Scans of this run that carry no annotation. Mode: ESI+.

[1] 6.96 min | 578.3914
147.0876 [18%] 165.0786 [18%] 183.1145 [6%] 193.2404 [4%] 211.0731 [13%]
245.2647 [5%] 263.2910 [8%] 279.2380 [12%] 280.2674 [4%] 349.3489 [10%]
355.2439 [6%] 403.4886 [7%] 404.3865 [4%] 421.3826 [9%] 422.4258 [4%]
520.3673 [29%] 523.5078 [5%] 524.5837 [3%] 541.5403 [18%] 542.5106 [11%]
559.5357 [100%] 560.5178 [60%] 561.4558 [7%]

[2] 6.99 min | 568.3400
146.9817 [57%] 363.2895 [24%] 385.2710 [14%] 509.2634 [100%] 568.3372 [32%]

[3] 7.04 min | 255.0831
123.1398 [3%] 133.0965 [3%] 157.0820 [4%] 177.1474 [5%] 181.1304 [4%]
185.1342 [4%] 195.1372 [18%] 197.1140 [4%] 203.8293 [3%] 212.9969 [100%]
214.0626 [3%] 219.2805 [11%] 225.1221 [4%] 236.2266 [5%] 237.2775 [46%]
238.2842 [7%]

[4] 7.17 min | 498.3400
104.1067 [5%] 184.0729 [100%] 185.0765 [39%] 186.0773 [29%] 480.3346 [3%]

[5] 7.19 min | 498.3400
184.0365 [100%] 185.0282 [40%] 186.0376 [20%] 478.5161 [4%] 479.3151 [74%]
480.2899 [95%]

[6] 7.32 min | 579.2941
147.0671 [4%] 165.0930 [4%] 211.1252 [3%] 279.0776 [4%] 301.1469 [29%]
355.1990 [23%] 376.3398 [5%] 390.9952 [6%] 409.2068 [3%] 465.1580 [100%]
518.3117 [12%] 519.3510 [10%] 520.5076 [5%] 521.2843 [13%] 523.1998 [36%]
524.4529 [4%] 542.4390 [20%] 543.4610 [5%] 560.4986 [69%] 561.4642 [48%]
570.9663 [5%]

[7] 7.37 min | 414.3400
189.0161 [1%] 301.1405 [4%] 302.1442 [1%] 395.3286 [1%] 414.3364 [100%]

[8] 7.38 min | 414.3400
173.1647 [8%] 257.2887 [6%] 271.1808 [12%] 287.2314 [7%] 288.2111 [6%]
299.2386 [8%] 301.0797 [35%] 302.2961 [19%] 311.2191 [9%] 315.3418 [11%]
325.1911 [6%] 326.8160 [17%] 329.1349 [9%] 343.2968 [15%] 353.3115 [7%]
354.2429 [8%] 355.3347 [12%] 362.2331 [6%] 371.3956 [8%] 372.3434 [8%]
377.0721 [10%] 378.3844 [7%] 379.2979 [6%] 385.3968 [12%] 395.3384 [100%]
396.3420 [96%] 397.3625 [61%] 406.1184 [9%]

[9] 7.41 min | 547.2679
184.0146 [31%] 486.3697 [3%] 487.2947 [19%] 528.3602 [100%] 529.3621 [79%]
530.3464 [14%]

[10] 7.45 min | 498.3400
104.1066 [39%] 105.1099 [11%] 184.0730 [100%] 185.0766 [35%] 186.0773 [19%]
479.3316 [4%] 480.3348 [7%] 498.3449 [11%]

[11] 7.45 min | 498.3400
104.0881 [6%] 184.0670 [24%] 185.0522 [8%] 479.3232 [100%] 480.2484 [20%]

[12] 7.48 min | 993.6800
104.1067 [65%] 105.1100 [12%] 184.0732 [100%] 185.0767 [20%] 186.0775 [7%]
478.3295 [8%] 479.3322 [12%] 480.3349 [7%] 496.3401 [42%] 497.3430 [62%]
498.3450 [43%]

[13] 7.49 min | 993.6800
478.3941 [12%] 479.3886 [15%] 480.3600 [9%] 496.4308 [72%] 497.3926 [100%]
498.3374 [53%] 510.4363 [4%] 511.3755 [7%] 512.3793 [4%] 599.5076 [21%]
600.4966 [36%] 601.4741 [27%]

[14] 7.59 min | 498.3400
104.1066 [43%] 105.1099 [14%] 184.0729 [100%] 185.0766 [37%] 186.0772 [25%]
480.3340 [8%] 498.3447 [14%]

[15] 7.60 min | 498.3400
104.1205 [8%] 105.0919 [4%] 184.1064 [36%] 185.0889 [12%] 186.0912 [4%]
478.5441 [5%] 479.4110 [100%] 480.3630 [78%]

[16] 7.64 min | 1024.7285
104.1067 [57%] 184.0732 [100%] 258.1101 [3%] 478.3295 [10%] 496.3399 [54%]
497.3420 [5%] 511.3884 [10%] 529.3989 [55%] 530.4014 [5%]

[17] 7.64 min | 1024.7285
478.3502 [12%] 496.3435 [82%] 510.3497 [6%] 511.3930 [15%] 529.3613 [100%]
543.4175 [7%] 599.4390 [30%] 632.5108 [32%]

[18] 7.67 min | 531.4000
104.1066 [40%] 105.1099 [12%] 184.0729 [100%] 185.0765 [35%] 186.0773 [21%]
512.3898 [4%] 513.3940 [10%] 531.4041 [16%]

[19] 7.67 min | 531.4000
184.0514 [26%] 185.0385 [8%] 186.0637 [3%] 511.6605 [5%] 512.3742 [100%]
513.3515 [58%]

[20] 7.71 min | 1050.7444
104.1067 [59%] 184.0732 [100%] 185.0769 [4%] 258.1100 [3%] 504.3452 [9%]
511.3886 [10%] 522.3558 [52%] 523.3584 [13%] 529.3989 [55%] 530.4020 [12%]

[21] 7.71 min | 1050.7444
504.3470 [15%] 511.4375 [15%] 522.3723 [100%] 528.5956 [5%] 529.4166 [100%]
536.3535 [7%] 543.3959 [7%] 625.4651 [34%] 632.5237 [35%]

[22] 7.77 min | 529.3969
184.0318 [32%] 185.0708 [5%] 511.4386 [52%] 512.4034 [100%]

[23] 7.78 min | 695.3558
184.1123 [36%] 307.2805 [22%] 308.2050 [6%] 309.2217 [9%] 312.2683 [4%]
401.3133 [8%] 489.4324 [9%] 496.3976 [6%] 525.2523 [14%] 529.4370 [5%]
546.9022 [6%] 553.6670 [5%] 555.4267 [15%] 556.1026 [4%] 592.5904 [12%]
635.6675 [4%] 637.4957 [19%] 638.6197 [4%] 639.3768 [4%] 646.4840 [9%]
650.6686 [4%] 665.4672 [5%] 670.4517 [60%] 677.6182 [69%] 678.5241 [100%]
679.6771 [5%] 686.2280 [7%] 687.1768 [5%]

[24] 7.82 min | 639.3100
337.0233 [3%] 338.0269 [3%] 393.0859 [5%] 394.0894 [8%] 395.0909 [7%]
526.1832 [16%] 527.1855 [30%] 582.2454 [29%] 583.2479 [100%] 639.3111 [14%]

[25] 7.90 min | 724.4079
637.5035 [9%] 638.3832 [100%] 639.3531 [4%] 664.1896 [8%] 665.3513 [9%]
666.5073 [4%] 675.4589 [10%] 676.4163 [4%] 690.5865 [7%] 706.5109 [18%]
707.3148 [32%] 715.4927 [8%] 724.4116 [11%]

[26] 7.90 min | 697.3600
594.4032 [3%] 599.4573 [4%] 636.3980 [5%] 637.3095 [100%] 638.3732 [11%]
659.2446 [23%] 660.2648 [6%] 678.5175 [3%] 679.4401 [14%] 680.4385 [12%]
688.2036 [3%] 688.8293 [6%]

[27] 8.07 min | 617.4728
335.2458 [3%] 337.2042 [100%] 339.2266 [30%] 532.2759 [6%] 599.4584 [11%]

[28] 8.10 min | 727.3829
313.1191 [4%] 369.1818 [34%] 377.3699 [3%] 490.2661 [4%] 557.2043 [19%]
613.2681 [75%] 643.2579 [3%] 669.3304 [100%]

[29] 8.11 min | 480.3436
104.1008 [13%] 124.9270 [2%] 180.9878 [7%] 184.1276 [2%] 240.0580 [13%]
339.2885 [8%] 419.3644 [1%] 421.3632 [2%] 437.3819 [1%] 462.2928 [29%]
463.1233 [1%] 480.3470 [100%]

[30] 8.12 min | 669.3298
181.0261 [16%] 245.0938 [7%] 283.1093 [11%] 313.1199 [29%] 339.1722 [3%]
369.1825 [100%] 383.1982 [3%] 501.1440 [4%] 557.2066 [54%] 613.2686 [95%]
669.3313 [44%]

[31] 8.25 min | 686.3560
184.0323 [4%] 255.2556 [5%] 419.1669 [3%] 429.0789 [6%] 430.0966 [4%]
431.1006 [5%] 477.2792 [9%] 502.4542 [4%] 504.4255 [12%] 535.4347 [3%]
569.3894 [8%] 570.8560 [6%] 571.5096 [23%] 583.1117 [7%] 601.3898 [5%]
604.3116 [4%] 610.3846 [7%] 625.3892 [4%] 626.7281 [12%] 627.3546 [34%]
628.2842 [14%] 629.1987 [4%] 650.0966 [3%] 654.7161 [3%] 667.5148 [9%]
668.5338 [19%] 669.4595 [100%] 675.0220 [7%]

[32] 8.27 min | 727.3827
125.9034 [5%] 138.1228 [6%] 141.0741 [5%] 179.1562 [5%] 223.2172 [6%]
241.7533 [6%] 250.1716 [5%] 288.0446 [5%] 345.4218 [5%] 369.1819 [31%]
400.2172 [6%] 510.7389 [6%] 529.0864 [6%] 557.2119 [16%] 613.2689 [67%]
623.0754 [8%] 629.6249 [6%] 650.7761 [6%] 669.3300 [100%] 670.2712 [5%]

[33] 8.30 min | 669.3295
181.0258 [18%] 189.0309 [3%] 245.0936 [6%] 283.1089 [12%] 313.1194 [29%]
369.1820 [100%] 383.1978 [3%] 501.1445 [3%] 557.2056 [54%] 613.2675 [93%]
669.3284 [41%]

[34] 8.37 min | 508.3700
104.0808 [100%] 184.0334 [15%] 431.2298 [9%] 448.3517 [3%] 449.3414 [11%]
471.5370 [3%] 489.3797 [13%] 490.4506 [33%] 491.4816 [3%]

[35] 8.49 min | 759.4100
164.9199 [5%] 184.0729 [13%] 241.0617 [6%] 245.0935 [7%] 281.0511 [3%]
283.2626 [5%] 284.2655 [3%] 371.1978 [5%] 401.2080 [100%] 639.4571 [4%]
677.3992 [3%] 701.3570 [42%]

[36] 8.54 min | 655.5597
104.9920 [10%] 301.1409 [12%] 301.2106 [100%] 373.1651 [6%] 375.1825 [30%]
377.1969 [10%] 573.4148 [9%] 637.4130 [3%]

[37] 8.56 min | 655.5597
298.2183 [3%] 301.1240 [86%] 339.2800 [3%] 352.3368 [5%] 367.3955 [5%]
373.1797 [14%] 374.4384 [6%] 375.1979 [100%] 377.1604 [34%] 381.0576 [3%]
393.1771 [3%] 557.4241 [4%] 570.2790 [3%] 573.4451 [31%] 579.4822 [3%]
595.2682 [7%] 596.7004 [5%] 597.4510 [13%] 599.3287 [8%] 601.8088 [3%]
611.4279 [4%] 637.4406 [24%] 638.4292 [9%] 646.5591 [3%]

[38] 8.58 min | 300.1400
68.9872 [6%] 81.0522 [5%] 146.1053 [4%] 157.1083 [4%] 158.1926 [6%]
159.1438 [6%] 163.1348 [11%] 186.1742 [13%] 198.9121 [6%] 200.2319 [15%]
207.1692 [19%] 215.9450 [6%] 240.0374 [6%] 243.2520 [8%] 254.1940 [4%]
257.0274 [7%] 263.1653 [7%] 264.2690 [17%] 270.2715 [3%] 281.3010 [11%]
282.3137 [100%] 283.3326 [93%]

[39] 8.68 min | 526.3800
104.1066 [5%] 184.0729 [100%] 185.0766 [37%] 186.0772 [28%] 508.3659 [4%]
526.3770 [16%]

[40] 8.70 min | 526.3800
184.0302 [93%] 185.0446 [37%] 186.0594 [19%] 506.6726 [6%] 507.4087 [49%]
508.3575 [100%] 509.3746 [7%]

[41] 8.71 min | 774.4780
249.0043 [4%] 265.2791 [4%] 493.5876 [5%] 546.4470 [9%] 547.4367 [5%]
565.5875 [7%] 585.5581 [4%] 623.1550 [4%] 631.5786 [7%] 645.9882 [4%]
647.5253 [3%] 656.8678 [3%] 658.4181 [3%] 662.3300 [3%] 669.5675 [3%]
671.1891 [6%] 676.3290 [6%] 689.4279 [8%] 692.5217 [15%] 714.4893 [21%]
715.5020 [16%] 716.4163 [9%] 736.4313 [3%] 738.4346 [5%] 744.6585 [5%]
755.9619 [9%] 756.7555 [27%] 757.6516 [100%]

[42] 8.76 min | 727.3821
184.1348 [15%] 327.2777 [100%] 328.2641 [31%] 377.2773 [7%] 443.4072 [7%]
477.3046 [8%] 546.5210 [6%] 557.3281 [8%] 589.4194 [10%] 607.6495 [7%]
624.3206 [13%] 626.3219 [7%] 629.4979 [12%] 633.6369 [7%] 642.4046 [6%]
644.5609 [11%] 645.3739 [32%] 651.5417 [7%] 667.4553 [36%] 668.6049 [36%]
669.4488 [77%] 683.4619 [8%] 691.4219 [32%] 708.6168 [12%] 709.4971 [52%]
710.2770 [7%] 712.8366 [7%] 716.0150 [14%]

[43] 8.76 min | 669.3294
181.0259 [18%] 189.0310 [3%] 245.0937 [8%] 283.1090 [13%] 313.1197 [31%]
369.1822 [100%] 383.1976 [3%] 501.1437 [4%] 557.2060 [54%] 613.2679 [96%]
669.3303 [42%]

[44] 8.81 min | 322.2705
321.1646 [2%] 321.2097 [51%] 322.1728 [1%] 322.2139 [11%] 322.2711 [100%]
322.3543 [1%] 322.3698 [1%]

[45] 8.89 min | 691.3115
184.0312 [100%] 185.0062 [8%] 327.1845 [15%] 413.3722 [4%] 592.5696 [3%]
631.4987 [4%] 633.4308 [8%] 672.8317 [3%] 673.5751 [16%] 674.4710 [9%]
682.1081 [6%]

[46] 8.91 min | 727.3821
101.1325 [3%] 104.9919 [8%] 106.0137 [3%] 126.0695 [3%] 143.9138 [3%]
164.9208 [11%] 171.0194 [4%] 184.0729 [9%] 251.8394 [3%] 327.2265 [100%]
328.2294 [29%] 366.6729 [4%] 416.8665 [4%] 462.3222 [4%] 475.0477 [4%]
523.0649 [3%] 531.5762 [4%] 637.1389 [3%] 727.3758 [8%]

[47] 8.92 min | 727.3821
184.2018 [6%] 327.2677 [100%] 328.2078 [44%] 329.2220 [6%] 444.3186 [6%]
445.1888 [5%] 454.8730 [4%] 586.1080 [4%] 589.3792 [5%] 603.6552 [6%]
607.4339 [6%] 641.3834 [6%] 644.8010 [6%] 645.4310 [13%] 652.6730 [5%]
653.4453 [4%] 666.5807 [11%] 667.4160 [78%] 668.4605 [49%] 669.5020 [39%]
682.4795 [5%] 691.4108 [15%] 692.4141 [4%] 693.3781 [6%] 708.4575 [14%]
709.4239 [28%] 710.4808 [8%] 718.2846 [4%]

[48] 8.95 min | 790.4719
184.0998 [7%] 346.3051 [6%] 490.4335 [7%] 491.3842 [6%] 506.4346 [7%]
546.3857 [21%] 547.3672 [17%] 582.3360 [7%] 591.4706 [59%] 605.6372 [37%]
620.3594 [7%] 644.3804 [6%] 645.0016 [10%] 688.2565 [10%] 705.5710 [11%]
707.5309 [53%] 708.5692 [19%] 712.5077 [10%] 729.5152 [19%] 730.4663 [50%]
731.7560 [18%] 732.4891 [16%] 754.5549 [8%] 758.5630 [12%] 771.9649 [25%]
772.6501 [76%] 773.5699 [100%] 782.0999 [13%]

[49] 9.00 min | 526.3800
104.1066 [40%] 105.1100 [12%] 184.0730 [100%] 185.0767 [32%] 186.0773 [20%]
507.3643 [5%] 508.3661 [10%] 526.3762 [21%]

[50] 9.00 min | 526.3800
184.0661 [25%] 185.0894 [8%] 507.4009 [100%] 508.3785 [40%]

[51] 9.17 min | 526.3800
104.1066 [49%] 105.1098 [15%] 184.0730 [100%] 185.0766 [39%] 186.0773 [27%]
508.3660 [14%] 526.3758 [33%]

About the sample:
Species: Homo sapiens
MS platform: LTQ Velos ETD
Preparation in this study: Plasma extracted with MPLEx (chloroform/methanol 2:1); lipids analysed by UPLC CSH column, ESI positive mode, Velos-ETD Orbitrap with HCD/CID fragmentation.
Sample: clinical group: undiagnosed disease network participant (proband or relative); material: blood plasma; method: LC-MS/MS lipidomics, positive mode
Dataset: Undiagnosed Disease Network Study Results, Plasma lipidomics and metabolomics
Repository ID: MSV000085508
